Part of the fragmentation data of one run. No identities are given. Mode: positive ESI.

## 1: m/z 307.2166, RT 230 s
# Product m/z,Height (%)
307.2164,100
91.0545,26
225.1383,20
181.1009,9
121.0284,4
98.0966,3
108.0809,2
226.1418,2
133.0762,2
106.0653,2
190.1590,2
213.0548,1
92.0579,1
57.0454,1
198.1273,1
65.0306,1
182.1046,1

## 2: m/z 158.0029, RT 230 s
# Product m/z,Height (%)
106.9922,100
125.0026,89
128.9508,37
55.9351,27
97.0079,26
78.9975,19
135.9453,18
115.9642,14
117.9596,11
146.9612,9
107.9507,6
90.9481,6
88.9688,5
74.9381,5
153.9558,5
114.9717,5
72.9376,4
117.9349,4
76.9335,3

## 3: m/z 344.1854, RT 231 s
# Product m/z,Height (%)
308.1641,100
326.1746,96
176.0704,37
266.1173,18
188.0704,15
327.1780,13
309.1684,11
268.1335,7
202.0860,7
216.1017,7
344.1858,6
330.0372,4
256.1339,4
313.0343,4
197.0959,4
284.1286,4
298.1803,3

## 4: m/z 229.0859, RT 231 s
# Product m/z,Height (%)
183.0803,100
169.0647,71
187.0752,30
212.0651,24
155.0854,21
95.0858,15
165.0697,12
184.0835,12
109.1013,11
170.0681,8
168.0568,7
153.0696,7
81.0703,7
67.0548,6
83.0860,5
145.0647,4
55.0549,4
97.1014,4
159.0800,4
141.0698,4
188.0788,3

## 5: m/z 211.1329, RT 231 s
# Product m/z,Height (%)
81.0340,100
83.0496,47
83.0860,41
81.0703,35
95.0495,31
105.0702,27
119.0856,27
67.0549,27
193.1223,23
91.0546,21
55.0550,21
95.0859,20
79.0547,19
93.0702,18
147.1166,17
157.1011,17
133.1012,17
131.0854,16
188.9247,15
69.0704,15
97.1016,14
175.1115,13
107.0858,13
129.0699,12
121.1014,11
109.0651,10
170.9151,9
57.0343,9
111.0806,8
109.1013,8
97.0655,8
149.0956,8
107.0498,8
69.0341,8
71.0497,6
123.0807,6

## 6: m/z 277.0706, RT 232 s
# Product m/z,Height (%)
262.0469,100
277.0703,78
216.0415,38
247.0235,29
219.0285,15
244.0363,11
263.0503,9
233.0442,9
229.0129,8
188.0466,6
217.0453,4
93.0701,3
201.0183,3

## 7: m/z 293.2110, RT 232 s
# Product m/z,Height (%)
293.2105,100
151.1117,97
95.0495,82
95.0858,47
67.0548,38
71.0861,35
163.1116,34
81.0704,34
109.1015,31
119.0853,26
105.0702,26
165.1277,24
149.0961,24
107.0855,23
93.0703,23
55.0550,23
145.1011,22
121.1007,22
177.0911,22
101.0237,22
55.0186,21
69.0704,20
137.0961,20
83.0861,20
57.0705,19
133.1012,18
91.0547,18
177.1273,17
109.0651,16
191.1063,16
99.0807,16
159.1165,16
219.1743,16
79.0547,16
265.1810,15
147.1166,15

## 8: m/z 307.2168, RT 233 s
# Product m/z,Height (%)
307.2165,100
91.0545,29
225.1383,21
181.1010,10
98.0967,3
108.0810,3
226.1425,2
106.0655,2
190.1588,2
133.0758,2
57.0452,2
121.0285,1
92.0578,1
182.1047,1
198.1275,1

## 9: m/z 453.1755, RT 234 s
# Product m/z,Height (%)
193.0495,100
155.0702,94
149.0233,34
237.0755,31
281.1018,23
111.0443,21
83.0496,15
255.0861,15
127.0755,9
55.0549,9
194.0529,8
156.0737,6
64.0492,4
238.0786,3
409.1491,3
129.0545,3

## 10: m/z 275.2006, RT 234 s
# Product m/z,Height (%)
275.2003,100
119.0857,95
91.0546,92
133.1012,87
105.0701,57
107.0494,54
81.0703,51
147.1168,51
67.0548,48
95.0859,44
93.0702,39
79.0547,35
131.0855,33
145.1012,32
107.0858,28
121.1013,27
55.0550,27
69.0705,25
149.0958,24
135.0806,23
159.1163,22
117.0701,18
83.0860,18
121.0654,17
97.0652,16
161.1319,16
163.1111,15
109.1016,15
135.1167,15
173.1323,13
123.0806,13
257.1896,12
239.1794,10
157.1012,10
132.9935,9
111.0805,9

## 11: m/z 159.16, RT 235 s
# Product m/z,Height (%)
128.9509,100
102.0917,89
55.9351,82
135.9454,51
159.1574,44
117.9597,36
146.9612,31
57.0706,24
90.9481,19
153.9558,17
107.9507,16
88.9689,14
72.9377,13
103.0949,12
76.9335,12
114.9717,10
125.0026,10
125.9611,9
106.9922,9
113.9638,8
73.9455,7
89.9403,7
117.9351,7
135.9693,6
70.9585,6
97.0080,5
105.9352,4
131.0857,4
129.9530,3
94.9439,3

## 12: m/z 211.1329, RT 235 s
# Product m/z,Height (%)
81.0340,100
83.0496,46
83.0860,40
81.0704,39
95.0495,37
67.0548,26
119.0858,25
55.0549,24
95.0860,22
105.0702,22
79.0547,22
91.0547,21
147.1168,19
93.0703,18
193.1220,17
133.1012,17
157.1012,16
175.1116,14
69.0705,13
97.1016,12
131.0854,12
107.0858,12
121.1013,11
111.0806,10
129.0700,10
109.0651,9
109.1014,9
183.0803,8
97.0651,8
69.0341,8
57.0342,8
149.0961,8
107.0493,8
188.9252,8
170.9162,6
147.0801,5

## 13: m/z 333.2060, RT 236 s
# Product m/z,Height (%)
300.2082,100
267.1740,67
285.1844,21
197.0958,20
188.1189,18
301.2115,12
214.1349,12
173.0961,11
111.0807,11
268.1774,10
213.1278,9
163.0755,8
315.1935,7
333.2060,7
251.1799,7
212.1198,4
147.0802,4
187.1118,4
282.1981,4
81.0703,4
65.9113,3
161.0590,3
286.1870,3
269.1901,3
201.1268,3
267.2023,3

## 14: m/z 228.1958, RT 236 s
# Product m/z,Height (%)
95.0858,100
109.1013,62
81.0703,47
83.0859,43
67.0548,31
97.1014,26
69.0704,25
175.1480,23
55.0549,22
133.1013,13
212.0651,13
93.0702,11
123.1170,11
119.0854,10
147.1166,9
96.0891,8
107.0857,7
111.0805,7
85.0650,6
142.9500,6
71.0495,6
57.0704,5
137.0963,5
121.1013,5
105.0703,5
88.0765,4
97.0651,3
193.1587,3

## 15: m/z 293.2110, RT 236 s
# Product m/z,Height (%)
95.0495,100
293.2106,89
151.1118,77
81.0703,73
95.0857,70
247.9682,47
109.1011,45
107.0858,42
93.0701,41
71.0860,41
105.0701,40
119.0855,39
275.2003,38
165.1270,38
67.0547,37
163.1113,36
91.0545,36
265.1588,34
121.1011,34
99.0807,34
69.0704,32
145.1008,30
149.0961,30
55.0549,30
159.1163,28
83.0859,27
133.1013,26
252.9717,25
229.9572,25
131.0857,25
79.0546,24
147.1166,16
123.0806,14
125.0965,14
137.0959,13
135.1166,13

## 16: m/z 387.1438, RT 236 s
# Product m/z,Height (%)
257.0805,100
309.1118,16
258.0839,12

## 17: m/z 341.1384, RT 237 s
# Product m/z,Height (%)
254.0934,100
225.0907,70
341.1382,42
239.0698,31
253.1220,27
253.0856,26
211.0751,23
254.1283,12
255.0966,10
226.0950,9
271.0961,9
225.1241,9
227.1058,8
212.0823,8
295.1335,8
197.0592,8
227.0707,7
313.1418,7
213.0904,6
199.0749,5
267.1382,5
236.0828,5
197.0958,4
114.0915,4
220.9059,4
229.0851,4
185.0594,4
243.0649,4
162.0673,4
240.0731,4
249.1267,3
239.1069,3

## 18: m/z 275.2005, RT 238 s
# Product m/z,Height (%)
119.0856,100
275.2000,91
91.0546,88
133.1011,83
105.0700,57
107.0493,52
67.0548,51
147.1167,50
81.0703,48
95.0858,43
93.0702,43
79.0547,36
131.0856,34
145.1010,32
121.1012,29
107.0857,28
135.0804,26
117.0699,24
69.0705,22
97.0650,22
161.1325,17
83.0860,17
55.0549,17
149.0960,16
159.1165,16
135.1169,16
257.1902,15
109.1013,14
163.1118,14
123.0806,14
173.1319,13
121.0651,13
157.1012,12
111.0805,10
109.0645,9
97.1015,8

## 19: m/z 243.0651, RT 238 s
# Product m/z,Height (%)
183.0439,100
169.0646,92
197.0596,72
141.0697,52
184.0500,18
201.0545,12
243.0649,11
170.0680,11
198.0631,11
84.9601,6
179.0602,6
155.0490,6
142.0734,5

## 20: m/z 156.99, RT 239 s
# Product m/z,Height (%)
125.0026,100
106.9922,93
115.9642,54
97.0079,30
78.9975,17
74.9381,16
133.9745,8
102.0916,8
92.9484,5
126.9554,4
95.0494,3

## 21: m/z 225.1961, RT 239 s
# Product m/z,Height (%)
225.1958,100
100.1123,90
143.1177,20
83.0859,14
61.0402,10
101.1155,5
165.0065,4
55.0547,3

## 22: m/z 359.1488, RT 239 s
# Product m/z,Height (%)
213.0907,100
212.0830,29
225.0909,17
197.0598,16
211.0756,13
359.1477,9
214.0941,9
183.0444,5
65.9100,4
150.0673,4
271.0949,3
253.1218,3

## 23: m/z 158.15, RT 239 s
# Product m/z,Height (%)
106.9922,100
125.0025,83
128.9507,37
55.9351,27
97.0079,25
158.1537,21
78.9975,20
135.9452,18
117.9596,13
102.0916,9
146.9612,8
107.9506,6
90.9480,6
88.9688,5
153.9558,5
72.9376,4
114.9716,4
76.9334,4
117.9349,3

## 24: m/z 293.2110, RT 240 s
# Product m/z,Height (%)
91.0545,100
81.0704,54
95.0495,39
95.0860,39
93.0700,38
293.2090,36
119.0857,36
163.1109,35
67.0546,33
275.1995,30
147.1170,29
149.0958,28
133.1012,27
145.1009,25
151.1116,25
107.0858,25
121.1011,25
84.9600,24
79.0546,23
83.0859,23
69.0703,23
109.1014,21
117.0699,20
135.1164,20
97.1013,18
55.0549,18
123.0802,12
105.0700,11
137.0959,11
121.0648,11
159.1165,11
131.0852,9
97.0649,9
109.0649,9
125.0961,9
177.1264,8

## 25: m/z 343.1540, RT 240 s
# Product m/z,Height (%)
343.1536,100
243.0649,15
225.0904,5
283.1327,3
265.1213,2
211.0754,2
253.0863,2
241.0862,2
307.1319,2
253.1216,2
281.1165,1
325.1431,1
244.0679,1
279.1366,1
229.0859,1
237.0906,1
240.2323,1
297.1491,1
243.1006,1
197.0962,1
242.0925,1
101.0601,1
267.1014,1
228.0779,1
95.0857,1
69.0703,1
264.1140,1

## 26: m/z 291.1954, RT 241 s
# Product m/z,Height (%)
119.0856,100
135.0803,94
81.0703,84
147.0804,72
79.0547,58
107.0858,58
145.1010,56
131.0851,53
109.0651,51
117.0699,43
97.1015,42
67.0548,41
105.0700,40
93.0702,39
273.1844,39
95.0858,36
161.0960,34
121.0650,34
55.0549,31
91.0546,30
95.0497,30
57.0341,30
121.1012,29
291.1957,29
157.1006,27
83.0859,25
149.0959,23
133.1010,22
249.1483,21
125.0960,21
107.0492,20
55.0184,20
143.0857,19
171.1164,18
159.1168,18
69.0704,18

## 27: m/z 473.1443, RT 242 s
# Product m/z,Height (%)
149.0232,100
385.0914,59
341.0653,53
193.0493,52
359.0758,32
429.1178,23
175.0388,14
386.0946,9
342.0681,8
473.1436,8
63.9723,7
150.0267,5
430.1209,5
360.0789,5
219.0648,4
194.0530,3
133.0283,3

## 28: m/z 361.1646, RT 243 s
# Product m/z,Height (%)
215.1064,100
245.0805,34
213.0908,31
361.1640,23
199.0752,21
255.1379,16
301.1434,12
273.1118,11
185.0959,11
201.0909,9
216.1101,9
227.1064,9
315.1586,9
185.0596,8
214.0968,7
171.0806,6
259.0965,5
225.0910,5
197.0959,4
199.1120,3
246.0838,3
209.0957,3

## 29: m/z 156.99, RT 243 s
# Product m/z,Height (%)
125.0025,100
106.9922,94
115.9642,56
97.0079,30
78.9975,17
74.9381,16
133.9745,10
92.9484,5
102.0917,4
126.9554,4

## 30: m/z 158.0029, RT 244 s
# Product m/z,Height (%)
106.9922,100
125.0026,86
128.9508,32
55.9351,24
97.0079,24
78.9975,19
135.9453,17
115.9643,15
117.9596,11
146.9612,8
74.9381,6
102.0916,6
107.9506,5
90.9480,5
88.9689,5
153.9557,4
114.9717,4
72.9377,4
76.9335,3
117.9348,3

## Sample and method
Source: Euphorbiaceae
Acquired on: Q-Exactive Plus
Preparation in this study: Crude EtOAc extracts of plant material; LC-MS/MS on Q-Exactive Plus, data-dependent MS2, positive ionisation.
Extract: ethyl acetate
Setting: New Caledonia
Method: Q-Exactive Plus, ddMS2, positive mode
Material: plant crude extract
Title: New Caledonian Euphorbiaceae part2
